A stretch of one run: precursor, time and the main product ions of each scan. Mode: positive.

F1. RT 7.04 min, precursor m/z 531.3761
#Ion m/z  intensity
127.035  62.7
145.102  74.7
156.095  68.0
197.107  92.0
255.231  100.0
283.275  77.3
306.802  64.0
351.256  62.7
448.454  62.7
509.962  72.0

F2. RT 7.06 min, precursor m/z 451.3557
#Ion m/z  intensity
99.058  32.0
133.086  62.8
175.104  33.1
257.248  50.0
265.163  33.7
283.166  39.5
284.183  65.1
301.273  37.2
385.182  72.1
451.361  100.0

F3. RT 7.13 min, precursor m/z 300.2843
#Ion m/z  intensity
111.082  31.1
137.130  26.6
145.086  38.4
165.161  28.8
172.104  32.8
239.238  88.7
283.265  100.0
284.266  27.7
285.282  29.4
298.332  28.8

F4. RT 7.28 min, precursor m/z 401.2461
#Ion m/z  intensity
155.094  8.3
163.153  8.1
184.944  8.0
221.223  9.4
224.172  8.0
226.215  11.1
283.263  10.9
294.294  9.7
399.308  100.0
401.249  37.8

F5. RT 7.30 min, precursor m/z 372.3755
#Ion m/z  intensity
105.068  55.4
207.135  52.7
243.104  70.3
264.205  59.5
311.298  70.3
325.332  66.2
332.188  77.1
354.370  81.1
370.216  59.5
370.303  100.0

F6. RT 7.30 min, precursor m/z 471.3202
#Ion m/z  intensity
153.088  76.2
295.237  73.0
308.170  100.0
322.208  63.5
341.249  71.4
355.199  87.3
373.190  95.2
383.169  61.9
435.080  84.1
469.436  66.7

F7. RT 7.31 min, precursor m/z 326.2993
#Ion m/z  intensity
110.107  59.1
123.116  58.0
124.125  56.8
168.145  55.7
209.125  59.1
214.143  58.0
227.174  52.3
247.233  51.1
307.262  56.8
309.280  100.0

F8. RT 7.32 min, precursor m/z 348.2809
#Ion m/z  intensity
137.985  9.8
151.095  11.1
157.880  15.2
255.147  11.6
292.906  19.6
311.846  8.2
317.155  9.5
334.321  13.4
346.149  8.8
348.284  100.0

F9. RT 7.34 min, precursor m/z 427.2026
#Ion m/z  intensity
142.935  45.4
203.948  34.1
241.125  37.6
265.254  34.1
267.945  36.2
311.286  35.4
356.923  39.7
402.410  33.3
411.309  100.0
411.350  39.7

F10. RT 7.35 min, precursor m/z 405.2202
#Ion m/z  intensity
151.114  8.9
165.101  10.9
273.183  10.7
325.271  100.0
326.280  23.0
327.312  10.7
339.190  9.1
363.287  10.0
403.304  10.9
405.225  10.5

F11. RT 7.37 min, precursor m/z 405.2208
#Ion m/z  intensity
125.129  8.1
171.140  15.9
209.059  6.1
298.100  11.1
325.269  100.0
326.272  25.5
364.190  10.0
365.289  7.1
392.225  8.6
403.288  15.7

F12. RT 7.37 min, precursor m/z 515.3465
#Ion m/z  intensity
222.088  12.3
243.122  19.0
287.152  12.9
326.273  13.2
374.938  12.3
499.276  12.9
505.763  15.0
511.446  12.6
513.361  14.4
515.353  100.0

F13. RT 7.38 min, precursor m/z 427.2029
#Ion m/z  intensity
147.061  9.0
162.107  10.1
247.238  8.8
285.171  9.0
308.062  8.8
311.295  9.9
411.253  9.9
411.308  33.4
425.287  26.7
427.208  100.0

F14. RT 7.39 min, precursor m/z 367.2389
#Ion m/z  intensity
165.157  6.5
237.182  7.6
248.132  8.6
257.135  6.3
325.213  6.5
345.165  6.7
365.137  100.0
365.194  7.1
365.273  7.0
365.700  8.3

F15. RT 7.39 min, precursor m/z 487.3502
#Ion m/z  intensity
197.130  92.5
260.174  98.1
327.256  96.2
331.213  69.8
341.297  83.0
426.015  84.9
427.232  100.0
428.187  69.8
485.269  81.1
485.304  69.8

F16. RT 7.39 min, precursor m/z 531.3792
#Ion m/z  intensity
95.068  29.5
202.062  27.3
363.215  25.1
390.682  26.8
454.099  26.2
511.334  25.7
523.348  26.8
528.877  26.2
529.363  91.8
531.386  100.0

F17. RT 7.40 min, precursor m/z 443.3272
#Ion m/z  intensity
151.075  2.8
252.187  3.0
281.249  3.0
284.318  2.8
294.985  3.4
377.257  2.8
386.793  3.0
439.484  2.8
441.723  3.8
443.332  100.0

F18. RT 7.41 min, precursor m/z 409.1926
#Ion m/z  intensity
239.129  69.8
266.952  73.6
299.125  69.8
327.257  100.0
351.290  86.8
365.202  67.9
367.258  84.9
371.163  73.6
381.651  67.9
393.405  69.8

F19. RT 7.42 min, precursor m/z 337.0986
#Ion m/z  intensity
101.059  16.4
165.982  12.8
184.163  16.8
216.113  17.6
268.111  14.4
303.312  12.8
319.179  10.8
335.217  11.2
335.315  16.0
337.103  100.0

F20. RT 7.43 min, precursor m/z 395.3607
#Ion m/z  intensity
105.072  70.5
109.102  100.0
129.069  77.1
135.057  75.4
159.113  75.4
163.150  78.7
215.184  67.2
333.161  72.1
372.138  70.5
377.308  77.1

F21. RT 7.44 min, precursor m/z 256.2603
#Ion m/z  intensity
159.126  14.6
202.138  21.6
216.972  10.3
219.211  10.6
231.115  11.3
232.018  10.6
237.216  10.0
241.217  13.0
254.077  14.6
256.264  100.0

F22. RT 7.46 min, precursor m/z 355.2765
#Ion m/z  intensity
99.064  9.4
122.010  10.3
176.144  8.8
187.157  7.5
275.164  10.3
288.921  10.3
321.277  8.1
353.263  17.1
353.290  7.7
355.280  100.0

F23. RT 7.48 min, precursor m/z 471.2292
#Ion m/z  intensity
405.302  71.4
407.183  68.5
425.683  77.1
427.294  80.0
449.302  72.8
451.325  84.3
453.349  100.0
469.426  84.3
469.471  77.1
469.712  74.3

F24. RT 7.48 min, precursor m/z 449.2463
#Ion m/z  intensity
195.930  8.9
203.127  9.3
264.263  8.7
313.138  10.4
369.298  100.0
370.300  17.4
408.944  10.0
409.194  24.9
432.527  11.8
449.251  39.4

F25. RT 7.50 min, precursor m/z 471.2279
#Ion m/z  intensity
117.087  10.4
133.101  9.4
143.070  8.9
151.114  9.6
189.120  12.6
259.204  7.5
367.281  7.7
377.216  9.3
469.426  7.5
471.235  100.0

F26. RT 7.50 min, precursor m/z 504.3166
#Ion m/z  intensity
232.124  70.4
297.201  73.3
386.273  86.0
465.225  100.0
467.313  70.4
485.326  81.7
493.332  90.2
501.467  69.0
501.966  81.7
502.814  83.1

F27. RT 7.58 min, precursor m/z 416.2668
#Ion m/z  intensity
307.186  11.4
307.678  9.6
359.194  10.9
361.245  11.0
381.697  11.6
386.131  11.0
405.786  11.2
413.262  9.7
413.333  14.4
416.272  100.0

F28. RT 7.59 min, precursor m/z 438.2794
#Ion m/z  intensity
254.144  52.8
310.291  42.9
338.157  42.9
353.266  40.7
384.288  42.9
401.236  63.7
415.296  45.1
427.302  44.0
427.788  42.9
435.280  100.0

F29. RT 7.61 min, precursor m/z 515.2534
#Ion m/z  intensity
93.076  16.0
125.992  16.3
227.198  19.3
355.270  21.4
357.863  14.5
435.365  51.6
436.372  16.0
448.252  13.6
501.311  14.2
515.258  100.0

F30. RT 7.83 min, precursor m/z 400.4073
#Ion m/z  intensity
128.081  51.2
159.000  50.0
171.134  100.0
338.376  87.2
353.396  46.5
382.398  75.6
382.437  62.8
383.332  47.7
383.406  90.7
385.358  59.3

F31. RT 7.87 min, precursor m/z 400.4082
#Ion m/z  intensity
134.101  68.8
171.137  65.6
241.944  77.0
283.275  75.4
338.362  67.2
358.195  73.7
364.388  65.6
380.395  65.6
382.413  100.0
383.396  67.2

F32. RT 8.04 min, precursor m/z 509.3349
#Ion m/z  intensity
186.855  24.1
226.754  22.0
363.283  24.1
365.391  24.1
374.029  24.1
447.237  25.1
484.484  22.5
501.381  23.0
507.316  100.0
507.816  35.1

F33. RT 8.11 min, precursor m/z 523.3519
#Ion m/z  intensity
209.125  4.1
265.212  3.9
268.313  5.9
320.855  4.2
420.981  5.3
438.912  4.1
448.222  4.3
520.354  6.6
521.347  17.9
523.359  100.0

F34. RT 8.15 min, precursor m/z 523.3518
#Ion m/z  intensity
309.277  7.8
347.384  7.6
452.309  7.6
456.133  7.8
472.663  9.8
477.818  8.8
482.397  7.8
518.914  9.6
519.018  7.6
521.341  100.0

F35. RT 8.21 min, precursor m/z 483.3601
#Ion m/z  intensity
123.045  44.1
165.160  57.8
185.077  42.2
227.130  46.1
239.237  46.1
308.023  42.2
443.264  53.9
463.356  75.5
471.261  40.2
481.348  100.0

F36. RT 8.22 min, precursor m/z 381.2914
#Ion m/z  intensity
166.064  100.0
172.996  50.0
179.933  71.1
198.031  84.6
222.088  88.4
224.130  73.1
295.265  69.2
307.891  63.4
365.296  48.1
379.166  61.5

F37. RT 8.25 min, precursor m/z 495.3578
#Ion m/z  intensity
226.951  82.5
226.961  100.0
379.263  86.0
430.244  84.2
465.317  78.9
492.300  82.5
492.333  84.2
492.819  80.7
493.306  93.0
493.415  93.0

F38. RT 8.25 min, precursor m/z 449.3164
#Ion m/z  intensity
131.090  52.9
143.081  58.6
149.025  61.4
242.927  65.7
318.191  57.1
381.297  100.0
405.297  55.7
415.360  75.7
447.262  57.1
447.302  57.1

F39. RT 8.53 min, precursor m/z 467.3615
#Ion m/z  intensity
167.089  19.2
324.248  21.4
346.220  19.2
424.335  22.3
431.894  18.3
461.278  31.0
464.305  19.6
464.798  18.3
465.234  18.8
465.295  100.0

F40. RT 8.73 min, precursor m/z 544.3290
#Ion m/z  intensity
221.170  6.2
318.163  5.7
441.167  5.6
499.263  7.6
509.917  7.1
510.346  100.0
510.845  42.2
511.342  23.5
521.338  6.4
541.318  6.6

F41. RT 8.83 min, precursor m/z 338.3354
#Ion m/z  intensity
95.087  16.9
111.120  16.3
125.135  15.3
135.117  14.7
219.223  14.7
247.248  22.7
303.299  24.6
321.311  36.1
322.314  21.1
338.340  100.0

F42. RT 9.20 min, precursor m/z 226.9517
#Ion m/z  intensity
90.981  39.5
115.963  44.0
158.964  100.0
186.985  37.6
197.107  35.8
213.151  38.5
225.040  36.7
225.141  34.9

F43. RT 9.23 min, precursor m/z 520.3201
#Ion m/z  intensity
313.306  13.7
392.197  11.1
454.373  11.1
467.720  15.7
502.362  11.1
517.334  11.4
517.379  17.0
518.319  11.6
518.355  12.4
520.326  100.0

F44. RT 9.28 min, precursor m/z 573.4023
#Ion m/z  intensity
141.993  21.7
242.939  20.5
317.172  28.0
318.166  20.9
536.350  37.4
537.891  25.6
570.399  19.3
570.878  18.9
571.383  40.9
573.407  100.0

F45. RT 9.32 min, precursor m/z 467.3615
#Ion m/z  intensity
121.110  89.8
158.113  75.5
158.968  81.7
159.116  87.8
251.735  87.8
303.083  79.6
403.800  75.5
411.353  85.8
451.490  85.8
465.380  100.0

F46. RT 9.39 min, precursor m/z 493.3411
#Ion m/z  intensity
214.832  11.4
237.895  8.0
294.019  7.8
329.276  11.6
349.232  19.8
351.228  7.8
470.965  8.0
485.283  10.4
491.370  7.2
493.348  100.0

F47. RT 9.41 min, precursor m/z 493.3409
#Ion m/z  intensity
139.130  6.1
236.130  5.8
243.944  5.8
295.965  7.0
327.255  9.3
329.890  6.1
349.232  8.7
443.898  5.6
491.367  8.8
493.346  100.0

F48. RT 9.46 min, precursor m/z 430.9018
#Ion m/z  intensity
158.960  29.0
194.114  13.2
226.947  100.0
227.080  16.5
284.914  13.2
294.937  42.3
362.922  42.9
363.924  28.4
365.054  14.5
365.134  15.2

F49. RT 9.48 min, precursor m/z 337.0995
#Ion m/z  intensity
146.916  12.6
181.201  10.5
186.083  13.3
226.958  8.5
252.116  10.0
286.712  17.2
306.895  10.0
322.303  14.1
335.237  9.0
337.100  100.0

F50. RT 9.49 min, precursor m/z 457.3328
#Ion m/z  intensity
162.132  28.4
173.124  31.0
185.882  31.0
191.170  27.1
244.863  28.4
252.882  33.5
325.010  35.5
345.210  65.8
455.330  100.0
457.334  87.7

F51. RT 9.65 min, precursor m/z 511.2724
#Ion m/z  intensity
142.912  42.7
142.939  100.0
144.911  29.0
154.978  31.7
226.955  45.5
238.901  34.5
374.237  26.9
465.361  36.5
469.375  29.7
509.422  26.9

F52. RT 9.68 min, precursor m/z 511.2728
#Ion m/z  intensity
95.097  34.6
142.874  36.1
142.939  100.0
242.924  25.6
242.992  27.8
351.193  31.6
358.007  37.6
400.902  33.8
491.413  27.1
511.269  28.6

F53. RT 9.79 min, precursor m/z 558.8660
#Ion m/z  intensity
139.121  79.1
261.146  96.8
275.161  64.5
306.025  71.0
352.899  71.0
431.984  74.2
529.316  82.3
556.358  72.6
556.376  100.0
556.875  74.2

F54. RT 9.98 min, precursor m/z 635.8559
#Ion m/z  intensity
158.964  83.1
226.952  93.3
362.924  18.5
430.911  35.4
498.897  100.0
566.882  43.7
568.309  19.7
586.979  21.7
587.669  18.5
615.380  21.3

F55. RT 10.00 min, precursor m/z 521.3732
#Ion m/z  intensity
178.210  52.8
236.134  55.6
249.916  55.6
311.259  54.2
365.140  54.2
437.171  54.2
494.590  65.3
500.998  80.6
519.748  65.3
521.378  100.0

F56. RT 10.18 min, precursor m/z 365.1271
#Ion m/z  intensity
133.077  71.7
158.967  92.4
165.004  73.6
180.992  64.2
247.129  67.9
283.238  66.0
325.977  60.4
363.176  71.7
363.203  100.0
363.302  98.1

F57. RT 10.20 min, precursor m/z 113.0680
#Ion m/z  intensity
92.007  67.0
98.957  71.0
100.959  38.0
101.013  100.0

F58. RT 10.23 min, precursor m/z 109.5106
#Ion m/z  intensity
89.502  44.6
90.507  81.2
98.510  55.5
99.513  100.0
101.109  32.7

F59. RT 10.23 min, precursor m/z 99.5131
#Ion m/z  intensity
78.450  32.6
86.426  31.5
89.587  18.5
90.505  50.0
99.512  100.0

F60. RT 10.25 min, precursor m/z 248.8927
#Ion m/z  intensity
103.031  50.5
109.027  46.5
135.053  100.0
204.924  33.3
207.135  34.4
208.941  49.5
214.924  32.3
228.956  44.4
232.891  43.4
232.931  46.5

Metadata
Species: Homo sapiens
Instrument: maXis
Clinical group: healthy
Material: skin swab
Method: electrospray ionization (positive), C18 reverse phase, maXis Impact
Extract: ethanol-water (1:1)
Study: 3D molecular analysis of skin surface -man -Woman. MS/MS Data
